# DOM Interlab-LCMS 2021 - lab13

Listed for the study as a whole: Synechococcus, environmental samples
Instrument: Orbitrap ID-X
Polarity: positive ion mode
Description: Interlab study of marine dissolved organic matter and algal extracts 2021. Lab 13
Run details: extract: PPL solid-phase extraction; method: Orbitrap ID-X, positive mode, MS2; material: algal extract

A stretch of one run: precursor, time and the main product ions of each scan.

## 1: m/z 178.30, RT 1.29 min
178.30 100
163.26 12
132.11 10
178.26 8
150.13 5
160.27 5
178.34 4
73.01 2
146.24 2
148.22 2

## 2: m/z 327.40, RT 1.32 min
327.40 100
286.43 67
263.14 66
99.08 45
207.09 36
264.14 24
235.12 19
233.27 18
208.09 17
173.55 17

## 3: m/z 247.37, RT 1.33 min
72.15 100
118.20 62
84.13 54
184.28 31
247.37 19
230.33 17
130.18 15
156.26 7
55.11 4

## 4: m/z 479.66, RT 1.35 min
138.19 100
204.29 100
186.26 46
168.23 38
126.18 22
144.21 19
139.20 6
205.29 5
276.38 5
187.26 4

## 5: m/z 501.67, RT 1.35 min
501.67 100
173.54 33
429.57 18
298.38 9
226.29 8
431.49 5
291.24 4
271.05 4
417.28 4
106.99 4

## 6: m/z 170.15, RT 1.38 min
131.10 100
149.12 56
108.06 43
126.09 22
90.03 22
72.00 22
73.01 9
91.04 8
109.21 7
131.18 5

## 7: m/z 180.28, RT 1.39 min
180.28 100
57.02 31
162.25 13
120.20 11
134.23 9
135.24 8
122.18 7
114.08 6
98.09 5
116.12 4

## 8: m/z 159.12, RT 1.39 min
55.99 100
115.09 63
73.01 31
136.08 28
159.25 23
91.04 20
118.08 16
97.06 13
95.18 10
154.11 10

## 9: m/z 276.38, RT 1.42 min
138.19 100
144.21 25
126.18 21
186.26 15
168.23 15
96.14 8
98.16 7
84.13 5
254.13 5
114.08 5

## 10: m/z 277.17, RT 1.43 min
139.20 100
254.13 89
138.19 59
192.07 53
164.05 32
145.21 24
277.17 22
169.24 18
182.08 17
127.18 16

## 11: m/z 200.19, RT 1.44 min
115.09 100
55.99 60
136.08 41
159.12 31
97.06 30
118.08 13
91.04 11
73.01 10
154.11 10
108.06 9

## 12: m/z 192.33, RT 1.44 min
192.33 100
128.15 90
133.20 80
105.17 50
100.12 30
105.11 22
58.12 21
192.29 20
110.12 16
82.10 15

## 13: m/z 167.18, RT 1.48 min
121.20 100
85.04 66
120.20 15
103.07 13
104.16 10
121.10 5
57.02 5
167.26 5
167.28 3
57.09 3

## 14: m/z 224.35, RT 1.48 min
114.08 100
160.13 53
132.11 51
142.10 34
224.35 30
93.16 18
165.22 11
73.01 11
121.18 7
57.00 7

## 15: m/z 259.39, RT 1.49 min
130.22 100
70.13 46
242.34 22
84.13 16
173.11 8
196.15 8
259.39 7
173.12 7
130.18 4
191.14 4

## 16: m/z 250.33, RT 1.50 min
232.31 100
204.28 50
250.33 32
105.14 30
250.39 28
222.26 24
168.13 24
124.10 20
178.23 17
173.54 13

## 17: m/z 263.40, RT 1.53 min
263.40 100
200.33 28
201.34 20
173.54 15
245.37 13
230.33 11
186.30 6
263.50 5
115.55 5
92.49 5

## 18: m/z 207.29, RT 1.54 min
120.20 100
85.04 42
207.32 28
137.18 20
207.29 18
166.25 15
89.15 13
103.07 9
144.14 8
57.13 7

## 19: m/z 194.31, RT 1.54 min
194.31 100
107.18 13
135.18 11
112.08 9
130.11 6
152.22 4
71.01 4
151.21 4
89.04 3
130.15 2

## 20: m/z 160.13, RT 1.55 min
132.10 100
114.08 91
160.23 31
57.00 30
116.09 24
91.04 22
73.01 22
100.17 16
150.13 16
60.10 10

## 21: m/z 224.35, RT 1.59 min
114.08 100
160.13 58
132.11 52
142.10 36
224.35 31
93.16 22
165.22 12
73.01 11
121.18 8
156.13 7

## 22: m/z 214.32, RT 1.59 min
132.10 100
214.32 74
168.27 68
155.14 56
122.22 50
173.17 46
80.13 28
150.09 27
150.13 22
132.06 20

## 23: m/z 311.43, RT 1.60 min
165.22 100
182.26 88
136.21 80
161.26 38
311.47 34
84.13 32
135.18 26
123.17 25
311.43 19
209.32 19

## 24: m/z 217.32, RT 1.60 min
217.32 100
177.15 50
115.09 31
97.06 9
155.22 8
173.25 8
173.54 6
133.11 5
55.99 5
136.08 4

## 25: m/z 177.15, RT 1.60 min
177.24 100
149.17 57
115.09 48
55.99 45
177.28 39
131.19 17
136.08 16
97.06 15
159.25 11
108.06 11

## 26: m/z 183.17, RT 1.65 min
114.08 100
132.10 55
73.01 22
160.13 19
142.10 14
57.00 14
119.09 13
91.04 12
155.14 8
142.12 3

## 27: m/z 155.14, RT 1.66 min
114.08 100
73.01 82
91.04 65
132.10 23
155.31 12
109.07 9
73.15 7
55.11 3

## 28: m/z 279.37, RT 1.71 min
279.37 100
219.27 47
149.17 21
279.42 5
173.54 4
57.13 2
234.15 2
201.25 2
279.51 2
118.08 2

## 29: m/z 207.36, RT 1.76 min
85.04 100
103.07 23
144.14 20
126.11 13
121.10 10
89.15 6
162.17 4
57.02 3
57.13 3
173.54 2

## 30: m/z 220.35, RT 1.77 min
112.08 100
158.13 63
58.12 55
130.11 50
119.17 47
181.30 45
135.18 44
178.30 38
140.10 34
91.14 33

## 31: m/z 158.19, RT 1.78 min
158.19 100
158.25 13
158.15 12
158.31 11
70.13 7
95.17 6
95.18 5
112.19 5
112.08 4
94.16 4

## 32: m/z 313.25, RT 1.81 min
249.15 100
175.07 46
193.10 44
231.12 33
221.12 29
85.04 27
91.14 17
267.18 14
203.10 10
149.17 10

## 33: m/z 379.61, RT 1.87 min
250.33 100
232.31 81
251.34 16
233.31 13
173.54 10
71.16 6
105.14 5
204.28 3
232.29 3
316.20 2

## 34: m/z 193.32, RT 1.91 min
193.32 100
108.07 31
173.54 17
129.15 14
112.08 10
170.13 9
152.10 8
193.29 8
130.11 7
128.15 6

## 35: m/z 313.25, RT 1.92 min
249.15 100
175.07 51
193.10 48
221.12 36
85.04 34
231.12 34
91.14 26
267.18 22
203.10 13
149.17 12

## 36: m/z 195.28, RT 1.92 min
195.28 100
138.20 76
114.08 70
195.31 59
89.15 48
132.10 45
73.01 27
195.34 25
91.04 21
110.07 20

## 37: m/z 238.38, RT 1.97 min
238.38 100
197.31 32
179.28 13
173.54 10
220.35 6
156.13 6
70.13 5
133.11 5
238.34 5
82.15 5

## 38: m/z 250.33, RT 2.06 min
232.31 100
250.33 39
105.14 34
204.28 29
250.39 25
124.10 21
227.18 17
204.14 16
186.16 14
173.55 11

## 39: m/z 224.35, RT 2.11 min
114.08 100
160.13 55
132.11 50
224.35 43
142.10 36
93.16 25
165.22 15
73.01 11
121.18 8
79.13 8

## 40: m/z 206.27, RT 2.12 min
206.27 100
206.39 34
161.21 33
163.22 28
206.32 25
206.36 23
173.54 23
188.24 12
138.20 6
145.19 6

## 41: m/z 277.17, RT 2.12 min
277.43 100
164.05 26
254.13 26
214.36 24
192.07 24
174.04 19
236.10 16
259.40 10
215.37 10
173.54 10

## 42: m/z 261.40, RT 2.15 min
72.15 100
118.20 79
84.13 69
144.21 35
261.40 18
244.36 17
198.31 15
184.28 10
173.54 9
261.39 7

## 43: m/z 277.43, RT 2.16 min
277.43 100
214.13 32
192.07 26
214.18 23
214.36 22
164.05 21
254.13 17
236.10 15
173.11 15
170.10 13

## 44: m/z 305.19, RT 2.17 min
254.13 100
192.07 37
164.05 24
277.17 23
173.54 21
174.04 17
282.15 15
182.08 15
305.46 13
264.46 12

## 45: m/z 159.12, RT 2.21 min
55.99 100
115.09 65
91.04 28
73.01 27
136.08 17
154.11 14
95.18 13
159.31 13
126.09 12
108.06 10

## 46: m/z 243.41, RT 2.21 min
243.41 100
197.36 25
99.19 23
132.10 16
207.35 15
116.09 12
225.38 11
195.34 11
180.16 11
160.13 9

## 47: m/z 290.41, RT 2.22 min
138.19 100
126.18 32
144.21 20
232.31 19
168.23 15
173.54 12
186.26 10
98.16 10
250.33 8
96.14 7

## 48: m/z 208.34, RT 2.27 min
146.17 100
135.21 53
115.09 53
129.08 45
70.13 40
164.20 37
173.54 34
136.18 34
147.11 29
118.15 25

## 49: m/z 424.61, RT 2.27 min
380.58 100
321.44 68
424.61 39
173.54 24
381.58 24
337.45 11
183.26 11
165.24 9
322.45 8
173.53 8

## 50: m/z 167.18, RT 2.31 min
85.04 100
103.07 25
121.10 12
57.02 9
144.14 6
57.09 6
107.19 5
126.11 5
149.17 4
167.28 4

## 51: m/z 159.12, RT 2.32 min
55.99 100
115.09 68
73.01 41
136.08 26
91.04 19
97.06 18
159.25 15
108.06 14
118.08 14
114.08 14

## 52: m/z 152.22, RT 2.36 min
152.22 100
134.19 55
152.26 19
110.17 12
97.11 5
85.61 5
126.18 4
123.19 3
97.12 2
76.59 2

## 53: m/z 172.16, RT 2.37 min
131.10 100
108.06 68
149.12 60
72.00 34
90.03 30
126.09 28
70.13 12
172.34 8
109.21 7
131.18 7

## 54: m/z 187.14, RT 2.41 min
86.18 100
146.26 30
88.11 28
173.54 27
146.17 22
120.09 22
73.15 15
136.18 14
187.33 13
119.09 13

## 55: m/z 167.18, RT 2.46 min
85.04 100
103.07 25
121.10 13
57.09 6
57.02 6
126.11 6
144.14 5
149.17 4
75.12 4
107.19 4

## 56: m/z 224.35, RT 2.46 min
114.08 100
142.10 59
224.35 45
93.16 28
160.13 26
165.22 19
132.11 17
121.18 12
98.07 9
57.00 8

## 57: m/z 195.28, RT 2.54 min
195.28 100
138.20 66
114.08 48
89.15 41
195.34 29
132.11 27
73.01 24
110.07 23
195.31 20
133.22 17

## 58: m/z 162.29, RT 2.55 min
162.29 100
85.04 12
133.22 11
162.25 3
103.07 2
162.22 2
121.10 2
57.02 1
55.98 1
55.90 1

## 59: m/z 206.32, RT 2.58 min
206.32 100
206.39 26
160.27 15
206.36 14
177.25 13
173.55 8
176.24 7
118.18 5
83.02 4
102.83 4

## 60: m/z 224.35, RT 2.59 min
114.08 100
224.35 58
160.13 55
132.11 51
142.10 36
93.16 35
165.22 23
121.18 12
73.01 11
79.13 10

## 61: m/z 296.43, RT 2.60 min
164.26 100
296.43 24
233.16 16
215.13 12
159.09 6
85.04 5
205.14 4
251.19 4
177.11 3
187.11 3

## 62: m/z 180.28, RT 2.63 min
180.28 100
57.02 90
137.18 19
163.25 17
98.09 13
120.20 13
116.12 10
114.08 8
117.09 6
132.11 6

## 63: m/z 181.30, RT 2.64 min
117.09 100
140.13 33
181.30 30
57.99 27
112.08 25
99.06 25
181.28 12
57.02 11
135.25 11
181.31 9

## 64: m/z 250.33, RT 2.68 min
232.31 100
250.33 37
204.28 31
105.14 26
227.18 21
173.55 21
250.39 15
204.14 14
124.10 12
186.16 12

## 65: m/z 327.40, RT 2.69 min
327.40 100
99.08 56
233.27 19
95.11 16
263.14 15
173.54 14
251.29 13
327.60 13
264.14 12
161.26 12

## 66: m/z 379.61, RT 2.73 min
250.33 100
232.31 76
251.34 16
233.31 13
71.16 7
105.14 7
173.54 6
316.20 2
232.29 2
204.28 2

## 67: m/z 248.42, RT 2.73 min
248.42 100
149.26 21
248.37 14
85.04 9
100.17 8
212.35 7
186.31 6
173.54 5
230.38 4
248.48 3

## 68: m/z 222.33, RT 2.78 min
222.33 100
112.08 52
119.17 45
58.12 44
178.30 35
222.37 29
181.30 28
135.18 26
140.10 25
91.14 24

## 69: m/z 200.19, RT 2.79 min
115.09 100
55.99 43
136.08 19
159.12 19
154.11 17
177.15 11
126.09 7
91.04 7
129.08 6
73.01 6

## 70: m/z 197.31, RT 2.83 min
115.09 100
55.99 39
59.12 36
74.17 36
136.08 23
159.12 18
154.11 14
177.15 13
95.18 9
100.17 9

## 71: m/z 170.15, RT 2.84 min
115.09 100
129.08 51
55.99 34
97.06 26
170.26 18
147.11 15
170.23 6
129.10 6
170.32 5
93.15 5

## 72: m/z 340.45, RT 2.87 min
317.42 100
173.54 24
204.22 24
186.19 15
272.35 14
173.55 10
318.42 9
140.14 8
271.36 8
169.20 7

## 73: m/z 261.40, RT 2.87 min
86.18 100
132.23 57
84.13 42
198.31 19
261.40 18
244.36 15
130.18 15
69.14 5
170.29 5

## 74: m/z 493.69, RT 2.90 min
138.19 100
204.29 99
186.26 45
168.23 37
126.18 22
144.21 16
205.29 9
290.41 8
139.20 7
187.26 4

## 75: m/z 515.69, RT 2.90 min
515.70 100
312.41 16
173.54 3
313.42 2
146.85 2
173.55 2
173.55 2
410.13 2
173.58 2
99.64 2

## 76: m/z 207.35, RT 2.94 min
85.04 100
207.35 28
144.14 21
103.07 21
126.11 13
121.10 10
89.15 6
162.17 4
57.02 3
57.13 2

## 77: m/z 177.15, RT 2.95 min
177.31 100
149.17 49
115.09 36
55.99 32
173.54 12
97.06 11
136.08 10
177.28 10
177.27 10
136.21 9

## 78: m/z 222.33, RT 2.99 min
222.33 100
119.17 49
58.12 46
112.08 43
222.37 43
178.30 37
181.30 28
91.14 28
135.18 28
163.20 24

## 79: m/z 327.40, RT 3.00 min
327.40 100
99.08 57
173.54 20
233.27 18
95.11 17
327.60 12
153.22 11
263.14 9
264.14 8
161.26 8

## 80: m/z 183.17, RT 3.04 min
114.08 100
132.10 54
73.01 20
160.13 19
119.09 19
57.00 14
142.10 11
91.04 9
155.14 6
183.33 6

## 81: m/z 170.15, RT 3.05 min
115.09 100
129.08 50
55.99 39
97.06 31
170.26 23
147.11 15
129.10 7
170.29 6
170.32 5
129.15 5

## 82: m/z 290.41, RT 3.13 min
139.20 100
138.19 80
232.31 49
250.33 23
144.21 23
145.21 18
169.24 17
127.18 17
187.26 17
126.18 14

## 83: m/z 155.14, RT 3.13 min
155.31 100
73.15 60
73.01 30
114.08 28
91.04 28
132.11 19
55.11 11
109.07 8
114.20 7
83.17 6

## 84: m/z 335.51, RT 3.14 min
138.19 100
186.26 47
290.41 44
168.23 34
144.21 23
126.18 20
173.54 14
139.20 8
98.16 6
100.99 6

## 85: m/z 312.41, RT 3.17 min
312.41 100
267.18 36
249.15 26
193.10 20
173.55 12
211.13 12
221.12 11
85.04 10
173.54 9
312.64 8

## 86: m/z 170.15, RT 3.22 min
115.09 100
129.08 58
55.99 44
97.06 31
170.26 19
147.11 16
124.20 7
170.32 6
93.15 5
138.12 5

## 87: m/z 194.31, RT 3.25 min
194.31 100
135.18 87
58.12 21
112.08 18
173.54 18
130.15 15
194.35 13
176.28 13
130.11 13
71.01 11

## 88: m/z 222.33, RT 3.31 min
222.33 100
119.17 43
58.12 41
135.18 40
222.37 34
112.08 34
178.30 34
91.14 28
163.20 21
181.30 19

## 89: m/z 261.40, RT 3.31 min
86.18 100
132.23 65
84.13 48
261.40 20
198.31 20
244.36 15
130.18 15
142.19 5
169.25 3
86.15 3

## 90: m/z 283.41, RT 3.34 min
283.41 100
152.18 59
154.24 49
265.38 25
283.54 23
95.18 13
238.34 12
81.15 12
173.54 11
170.21 11

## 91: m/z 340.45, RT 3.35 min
317.42 100
204.22 23
173.54 19
158.17 16
186.19 15
173.55 12
272.35 12
271.36 11
340.45 10
222.25 9

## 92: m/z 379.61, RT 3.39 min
250.33 100
232.31 89
251.34 17
233.31 11
71.16 7
105.14 4
173.54 4
204.28 3
175.21 2

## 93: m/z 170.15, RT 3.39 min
115.09 100
129.08 57
55.99 34
97.06 31
147.11 19
170.26 18
170.32 7
129.10 7
170.29 6
170.23 5

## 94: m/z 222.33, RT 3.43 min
222.33 100
58.12 48
119.17 42
112.08 35
178.30 31
135.18 30
222.37 22
91.14 22
181.30 21
173.54 18

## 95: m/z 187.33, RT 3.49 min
187.33 100
124.24 27
170.29 22
169.30 16
79.13 8
107.19 8
88.11 6
81.15 6
82.15 5
83.17 4

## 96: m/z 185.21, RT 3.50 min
85.04 100
103.07 22
185.35 17
144.14 13
126.11 12
121.10 11
118.10 6
173.55 6
162.17 5
117.09 4

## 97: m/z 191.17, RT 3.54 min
106.07 100
150.10 27
168.13 27
150.18 26
191.31 9
173.55 8
191.27 7
140.12 6
191.17 6
149.17 5

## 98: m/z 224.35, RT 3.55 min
224.35 100
114.08 99
160.13 58
93.16 57
132.11 50
165.22 41
142.10 38
121.18 24
79.13 18
58.12 15

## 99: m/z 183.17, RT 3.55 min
114.08 100
132.10 20
142.10 18
183.29 17
57.00 14
119.09 14
73.01 12
91.04 7
160.13 6
98.07 5

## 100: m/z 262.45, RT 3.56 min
262.45 100
149.26 25
72.15 11
114.20 8
262.51 7
173.54 7
262.40 5
132.23 4
133.24 4
84.13 3
